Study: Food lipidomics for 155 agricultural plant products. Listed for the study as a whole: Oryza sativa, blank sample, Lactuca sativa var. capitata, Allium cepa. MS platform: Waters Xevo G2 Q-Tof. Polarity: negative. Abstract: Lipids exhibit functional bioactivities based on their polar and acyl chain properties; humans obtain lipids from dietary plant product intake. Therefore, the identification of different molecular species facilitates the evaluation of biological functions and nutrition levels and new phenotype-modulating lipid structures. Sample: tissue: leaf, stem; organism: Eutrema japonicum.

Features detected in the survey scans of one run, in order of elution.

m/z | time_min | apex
719.467 | 5.99 | 2.1e2
920.700 | 5.99 | 1.8e2
653.532 | 5.99 | 1.7e2
694.447 | 6.00 | 4.6e2
901.658 | 6.00 | 3.8e2
1031.739 | 6.00 | 3.8e2
698.478 | 6.00 | 2.5e2
197.807 | 6.00 | 1.7e2
847.643 | 6.01 | 7.0e2
852.663 | 6.01 | 4.6e2
822.514 | 6.01 | 1.9e2
732.444 | 6.02 | 2.1e2
560.474 | 6.02 | 1.7e2
700.503 | 6.03 | 4.2e2
837.627 | 6.03 | 3.5e2
983.721 | 6.03 | 3.0e2
1055.734 | 6.04 | 6.2e2
938.552 | 6.04 | 2.6e2
764.611 | 6.05 | 3.0e2
553.447 | 6.05 | 2.9e2
767.422 | 6.05 | 3.2e2
954.731 | 6.05 | 1.5e2
698.489 | 6.06 | 4.2e2
765.602 | 6.06 | 2.4e2
1443.894 | 6.07 | 2.2e2
146.878 | 6.07 | 1.7e2
793.435 | 6.07 | 1.7e2
1462.886 | 6.08 | 2.5e2
754.439 | 6.08 | 2.2e2
1461.867 | 6.08 | 1.5e2
861.643 | 6.09 | 5.5e2
888.649 | 6.09 | 4.2e2
937.524 | 6.09 | 3.3e2
890.672 | 6.09 | 2.0e2
924.619 | 6.09 | 1.4e2
144.883 | 6.10 | 3.4e2
1009.748 | 6.11 | 2.5e2
702.618 | 6.11 | 2.0e2
889.671 | 6.13 | 1.9e2
699.489 | 6.13 | 1.6e2
751.653 | 6.14 | 2.0e2
725.519 | 6.14 | 1.6e2
123.057 | 6.15 | 1.4e2
109.044 | 6.15 | 6.0e2
1003.752 | 6.15 | 5.9e2
1082.761 | 6.15 | 3.4e2
764.610 | 6.15 | 2.2e2
853.654 | 6.16 | 4.1e2
746.622 | 6.17 | 4.5e2
750.660 | 6.17 | 3.2e2
715.623 | 6.17 | 3.1e2
1005.751 | 6.17 | 2.7e2
824.624 | 6.17 | 1.4e2
744.626 | 6.19 | 7.1e2
877.658 | 6.19 | 7.0e2
176.841 | 6.19 | 6.3e2
699.503 | 6.19 | 2.7e2
767.424 | 6.19 | 2.4e2
826.621 | 6.19 | 2.3e2
868.624 | 6.20 | 4.2e2
694.450 | 6.20 | 4.0e2
862.669 | 6.20 | 3.5e2
872.562 | 6.20 | 2.3e2
1030.777 | 6.21 | 6.6e2
709.649 | 6.21 | 2.0e2
793.679 | 6.21 | 1.4e2
1029.757 | 6.21 | 6.6e2
755.660 | 6.21 | 6.0e2
839.620 | 6.21 | 4.3e2
939.534 | 6.21 | 2.6e2
101.936 | 6.21 | 1.6e2
825.630 | 6.22 | 3.7e2
197.808 | 6.22 | 3.0e2
299.199 | 6.22 | 3.6e2
144.886 | 6.22 | 1.8e2
714.613 | 6.22 | 5.2e2
732.442 | 6.22 | 3.7e2
793.419 | 6.22 | 2.7e2
755.436 | 6.22 | 2.3e2
1030.759 | 6.23 | 6.2e2
699.488 | 6.23 | 3.9e2
142.880 | 6.23 | 2.8e2
955.706 | 6.23 | 1.6e2
485.285 | 6.23 | 2.9e2
838.624 | 6.23 | 2.7e2
518.470 | 6.23 | 2.3e2
136.048 | 6.23 | 1.5e2
187.946 | 6.23 | 1.5e2
842.641 | 6.24 | 1.5e2
877.645 | 6.24 | 6.9e2
109.040 | 6.24 | 3.7e2
878.660 | 6.25 | 4.3e2
927.680 | 6.25 | 2.4e2
697.471 | 6.26 | 6.0e2
299.205 | 6.26 | 5.0e2
754.422 | 6.26 | 3.1e2
672.473 | 6.26 | 2.6e2
201.960 | 6.26 | 1.6e2
144.882 | 6.27 | 3.6e2
694.437 | 6.27 | 6.5e2
953.590 | 6.27 | 1.7e2
197.805 | 6.28 | 4.8e2
1463.907 | 6.28 | 3.3e2
759.422 | 6.28 | 2.9e2
159.979 | 6.28 | 2.4e2
1464.892 | 6.29 | 2.5e2
855.664 | 6.29 | 2.3e2
599.496 | 6.29 | 6.1e2
139.006 | 6.29 | 1.7e2
937.532 | 6.30 | 4.2e2
299.200 | 6.30 | 4.0e2
324.712 | 6.30 | 2.4e2
106.037 | 6.30 | 2.1e2
144.877 | 6.30 | 1.9e2
698.480 | 6.30 | 2.7e2
904.664 | 6.30 | 2.4e2
322.714 | 6.30 | 2.2e2
451.453 | 6.31 | 4.1e2
320.713 | 6.31 | 3.9e2
754.436 | 6.31 | 3.4e2
595.475 | 6.31 | 3.0e2
600.502 | 6.31 | 2.8e2
451.446 | 6.32 | 3.1e2
733.437 | 6.32 | 1.6e2
732.456 | 6.33 | 3.8e2
938.534 | 6.33 | 1.6e2
791.343 | 6.33 | 1.6e2
109.042 | 6.34 | 6.1e2
1074.741 | 6.35 | 4.5e2
124.052 | 6.35 | 2.8e2
800.539 | 6.35 | 1.5e2
594.476 | 6.35 | 6.5e2
1047.717 | 6.35 | 3.5e2
187.942 | 6.35 | 3.3e2
828.634 | 6.35 | 2.7e2
101.933 | 6.35 | 2.6e2
756.435 | 6.35 | 1.6e2
789.386 | 6.36 | 2.2e2
221.843 | 6.36 | 1.6e2
732.432 | 6.37 | 2.3e2
300.207 | 6.37 | 2.1e2
320.716 | 6.37 | 2.0e2
1085.769 | 6.37 | 2.0e2
769.362 | 6.37 | 1.7e2
1101.751 | 6.38 | 2.6e2
106.042 | 6.38 | 1.5e2
853.635 | 6.38 | 3.4e2
758.460 | 6.38 | 3.0e2
938.540 | 6.38 | 2.1e2
195.809 | 6.38 | 1.9e2
673.486 | 6.38 | 1.7e2
1439.909 | 6.39 | 2.5e2
699.479 | 6.39 | 2.2e2
1100.768 | 6.39 | 5.3e2
725.517 | 6.40 | 2.1e2
137.009 | 6.40 | 1.6e2
694.448 | 6.40 | 4.8e2
195.814 | 6.40 | 2.4e2
144.886 | 6.40 | 2.1e2
127.050 | 6.41 | 4.3e2
1073.736 | 6.41 | 3.4e2
785.653 | 6.41 | 2.9e2
790.620 | 6.41 | 2.7e2
1075.735 | 6.41 | 2.7e2
1440.909 | 6.41 | 2.4e2
826.574 | 6.41 | 1.6e2
730.630 | 6.41 | 6.4e2
556.487 | 6.41 | 4.3e2
667.423 | 6.41 | 2.6e2
756.658 | 6.42 | 6.1e2
320.711 | 6.42 | 2.6e2
139.009 | 6.42 | 2.1e2
795.403 | 6.43 | 2.3e2
134.894 | 6.43 | 2.0e2
938.534 | 6.43 | 1.8e2
555.479 | 6.43 | 5.1e2
124.052 | 6.44 | 2.2e2
782.462 | 6.44 | 1.7e2
324.716 | 6.44 | 1.6e2
734.460 | 6.44 | 1.5e2
694.452 | 6.45 | 4.6e2
767.414 | 6.45 | 2.4e2
769.365 | 6.45 | 1.9e2
1073.750 | 6.45 | 1.6e2
144.882 | 6.46 | 2.7e2
1031.786 | 6.46 | 2.3e2
101.931 | 6.46 | 3.4e2
768.679 | 6.46 | 1.4e2
760.458 | 6.47 | 2.0e2
683.471 | 6.47 | 2.0e2
754.429 | 6.47 | 5.3e2
756.655 | 6.47 | 4.5e2
874.675 | 6.47 | 3.4e2
1466.895 | 6.47 | 1.9e2
134.039 | 6.47 | 1.6e2
517.473 | 6.47 | 1.6e2
763.453 | 6.47 | 1.5e2
1420.927 | 6.48 | 2.1e2
705.579 | 6.48 | 1.6e2
180.840 | 6.48 | 6.4e2
873.678 | 6.48 | 5.3e2
793.362 | 6.48 | 1.9e2
874.688 | 6.49 | 4.8e2
197.807 | 6.49 | 2.9e2
182.839 | 6.49 | 2.4e2
134.034 | 6.49 | 2.0e2
795.380 | 6.49 | 1.6e2
899.709 | 6.49 | 1.5e2
159.972 | 6.50 | 3.9e2
982.737 | 6.50 | 3.5e2
123.058 | 6.50 | 2.8e2
1439.904 | 6.50 | 2.7e2
107.026 | 6.50 | 2.5e2
146.878 | 6.50 | 1.6e2
732.444 | 6.50 | 3.4e2
757.450 | 6.50 | 3.0e2
769.364 | 6.50 | 2.4e2
797.389 | 6.50 | 1.7e2
694.449 | 6.51 | 5.8e2
320.718 | 6.51 | 3.7e2
134.897 | 6.51 | 2.4e2
673.462 | 6.51 | 2.0e2
1419.924 | 6.52 | 5.3e2
733.428 | 6.52 | 1.7e2
732.454 | 6.53 | 3.3e2
109.040 | 6.54 | 6.8e2
698.490 | 6.54 | 3.1e2
101.933 | 6.55 | 4.0e2
588.517 | 6.55 | 2.2e2
791.357 | 6.55 | 2.0e2
1466.920 | 6.55 | 1.6e2
1446.940 | 6.56 | 3.8e2
732.439 | 6.56 | 3.7e2
721.482 | 6.56 | 3.0e2
582.472 | 6.56 | 2.2e2
587.506 | 6.57 | 6.2e2
485.283 | 6.57 | 1.5e2
1031.774 | 6.57 | 1.5e2
159.978 | 6.58 | 2.8e2
771.380 | 6.58 | 1.6e2
629.528 | 6.59 | 3.2e2
581.470 | 6.60 | 6.0e2
763.600 | 6.60 | 4.9e2
789.402 | 6.60 | 2.8e2
764.618 | 6.60 | 2.6e2
610.487 | 6.61 | 3.4e2
1418.895 | 6.61 | 2.7e2
1441.899 | 6.61 | 2.6e2
142.879 | 6.61 | 2.3e2
197.803 | 6.62 | 2.6e2
740.680 | 6.62 | 4.0e2
672.463 | 6.62 | 3.5e2
322.715 | 6.62 | 2.7e2
733.447 | 6.62 | 2.3e2
517.456 | 6.62 | 1.6e2
299.199 | 6.64 | 3.1e2
199.799 | 6.65 | 2.8e2
144.921 | 6.65 | 2.4e2
877.675 | 6.65 | 2.2e2
134.894 | 6.65 | 2.1e2
888.708 | 6.66 | 6.3e2
769.667 | 6.67 | 4.0e2
146.965 | 6.67 | 3.2e2
1419.948 | 6.67 | 2.5e2
324.716 | 6.67 | 1.9e2
937.531 | 6.67 | 1.9e2
887.700 | 6.68 | 6.0e2
793.368 | 6.68 | 2.3e2
288.754 | 6.68 | 1.7e2
608.496 | 6.68 | 3.5e2
142.879 | 6.68 | 2.1e2
822.517 | 6.68 | 2.0e2
753.665 | 6.68 | 2.0e2
1442.933 | 6.68 | 1.9e2
770.679 | 6.68 | 1.9e2
1419.917 | 6.69 | 4.5e2
758.461 | 6.69 | 3.4e2
904.666 | 6.69 | 1.7e2
320.716 | 6.69 | 5.8e2
742.654 | 6.69 | 2.4e2
1417.925 | 6.69 | 1.8e2
106.044 | 6.69 | 1.6e2
913.707 | 6.69 | 1.6e2
322.711 | 6.70 | 2.8e2
137.033 | 6.70 | 2.2e2
142.885 | 6.71 | 3.6e2
752.675 | 6.71 | 2.3e2
753.419 | 6.71 | 1.7e2
138.022 | 6.72 | 2.5e2
123.056 | 6.72 | 2.2e2
938.530 | 6.72 | 1.7e2
139.011 | 6.72 | 1.7e2
769.377 | 6.72 | 1.6e2
1420.934 | 6.72 | 4.2e2
159.976 | 6.72 | 2.8e2
763.454 | 6.72 | 2.2e2
733.444 | 6.73 | 2.7e2
694.445 | 6.73 | 6.7e2
191.020 | 6.73 | 1.5e2
694.458 | 6.73 | 4.4e2
121.041 | 6.74 | 2.4e2
162.892 | 6.74 | 1.6e2
546.498 | 6.74 | 3.2e2
755.421 | 6.74 | 2.1e2
922.685 | 6.74 | 1.9e2
791.361 | 6.74 | 1.4e2
759.418 | 6.75 | 1.6e2
559.516 | 6.75 | 5.3e2
1442.900 | 6.76 | 1.9e2
1441.935 | 6.76 | 1.6e2
560.510 | 6.76 | 3.4e2
673.488 | 6.76 | 2.4e2
545.499 | 6.77 | 3.6e2
1448.956 | 6.78 | 1.9e2
1419.933 | 6.78 | 5.6e2
101.934 | 6.78 | 2.3e2
756.429 | 6.78 | 3.8e2
320.714 | 6.78 | 2.0e2
771.402 | 6.79 | 2.5e2
134.035 | 6.79 | 1.7e2
1447.937 | 6.79 | 3.0e2
699.498 | 6.79 | 2.2e2
673.481 | 6.79 | 2.1e2
734.467 | 6.79 | 1.8e2
698.489 | 6.80 | 2.9e2
732.432 | 6.80 | 2.7e2
156.979 | 6.80 | 1.6e2
142.882 | 6.80 | 2.6e2
585.511 | 6.80 | 2.2e2
1447.959 | 6.81 | 2.7e2
800.535 | 6.81 | 1.5e2
754.426 | 6.81 | 4.2e2
221.841 | 6.81 | 1.8e2
1441.911 | 6.81 | 2.1e2
719.486 | 6.82 | 2.5e2
324.706 | 6.82 | 1.6e2
159.974 | 6.82 | 2.4e2
1084.840 | 6.82 | 1.8e2
299.202 | 6.83 | 5.1e2
1443.938 | 6.83 | 4.6e2
769.382 | 6.83 | 2.5e2
197.807 | 6.83 | 4.8e2
545.493 | 6.83 | 4.5e2
320.720 | 6.83 | 3.1e2
134.895 | 6.83 | 2.5e2
115.920 | 6.83 | 1.8e2
546.486 | 6.84 | 4.5e2
101.932 | 6.84 | 2.3e2
719.472 | 6.84 | 2.4e2
952.511 | 6.84 | 1.6e2
1445.951 | 6.85 | 5.6e2
195.810 | 6.85 | 2.9e2
756.442 | 6.85 | 2.4e2
737.440 | 6.85 | 2.1e2
144.881 | 6.85 | 5.6e2
754.435 | 6.86 | 6.5e2
144.885 | 6.86 | 3.1e2
951.529 | 6.86 | 3.1e2
219.846 | 6.86 | 2.4e2
761.457 | 6.86 | 2.0e2
622.508 | 6.86 | 4.4e2
758.449 | 6.86 | 3.4e2
480.482 | 6.87 | 2.4e2
719.503 | 6.87 | 2.5e2
109.040 | 6.88 | 5.7e2
1443.955 | 6.88 | 2.7e2
142.886 | 6.88 | 2.0e2
121.041 | 6.88 | 3.1e2
672.472 | 6.89 | 3.0e2
127.044 | 6.89 | 5.2e2
197.814 | 6.90 | 3.6e2
137.010 | 6.90 | 2.2e2
754.433 | 6.90 | 4.6e2
1443.917 | 6.90 | 2.4e2
789.416 | 6.90 | 2.2e2
755.451 | 6.90 | 1.5e2
322.720 | 6.91 | 6.2e2
694.455 | 6.91 | 5.7e2
862.626 | 6.91 | 5.4e2
863.618 | 6.91 | 4.3e2
320.713 | 6.91 | 2.8e2
862.609 | 6.91 | 3.7e2
142.881 | 6.91 | 4.3e2
698.487 | 6.91 | 3.6e2
130.040 | 6.91 | 2.2e2
134.034 | 6.91 | 1.7e2
1395.920 | 6.92 | 4.8e2
758.467 | 6.92 | 4.2e2
109.042 | 6.92 | 4.0e2
672.463 | 6.92 | 2.9e2
159.978 | 6.92 | 2.1e2
767.441 | 6.92 | 1.5e2
1397.923 | 6.92 | 1.4e2
672.481 | 6.93 | 2.3e2
1419.918 | 6.93 | 1.4e2
671.468 | 6.93 | 6.8e2
1395.945 | 6.93 | 4.0e2
698.474 | 6.93 | 3.5e2
1446.948 | 6.93 | 3.3e2
123.057 | 6.93 | 3.2e2
